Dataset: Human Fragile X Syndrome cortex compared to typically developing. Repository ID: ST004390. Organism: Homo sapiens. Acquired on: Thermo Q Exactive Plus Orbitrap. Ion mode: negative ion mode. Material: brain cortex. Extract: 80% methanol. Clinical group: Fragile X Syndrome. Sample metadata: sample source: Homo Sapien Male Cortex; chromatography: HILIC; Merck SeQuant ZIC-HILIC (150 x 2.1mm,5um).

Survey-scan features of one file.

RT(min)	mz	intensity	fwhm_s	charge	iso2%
12.35	198.923	4.3e4	61	-	-
12.35	286.912	3.9e4	22	-	-
12.38	237.871	1.5e5	39	-	-
12.38	242.873	8.8e4	44	-	-
12.40	189.003	3.6e5	17	1	-
12.40	132.056	2.7e5	12	-	-
12.40	131.035	1.2e5	4	-	-
12.40	110.024	8.8e4	9	-	-
12.40	160.051	6.7e4	10	-	-
12.40	318.848	6.6e4	22	-	-
12.40	162.066	6.5e4	19	-	-
12.40	137.035	5.9e4	17	-	-
12.40	186.078	5.9e4	12	-	-
12.40	125.035	4.7e4	23	-	-
12.40	86.023	4.4e4	23	-	-
12.40	119.024	3.8e4	25	-	-
12.40	351.051	3.7e4	16	-	-
12.43	234.872	1.4e5	39	-	-
12.43	236.870	1.0e5	32	-	-
12.43	315.849	4.1e4	23	-	-
12.45	239.871	9.3e4	33	-	-
12.45	316.848	4.7e4	33	-	-
12.45	312.850	3.5e4	27	-	-
12.50	96.976	9.8e4	93	-	-
12.52	116.071	2.7e5	4	-	-
12.52	148.051	1.5e5	34	-	-
12.52	136.051	1.1e5	17	-	-
12.52	134.035	9.3e4	36	-	-
12.52	121.051	9.0e4	6	-	-
12.52	123.055	6.8e4	36	-	-
12.52	175.062	6.5e4	6	-	-
12.52	107.043	5.6e4	7	-	-
12.52	185.077	3.8e4	29	-	-
12.55	110.024	2.7e5	9	-	-
12.55	265.057	1.0e5	26	-	-
12.55	95.024	6.0e4	7	-	-
12.55	138.066	4.2e4	22	-	-
12.55	404.117	5.6e4	22	-	-
12.60	121.028	3.0e5	19	-	-
12.60	143.107	2.6e5	47	1	-
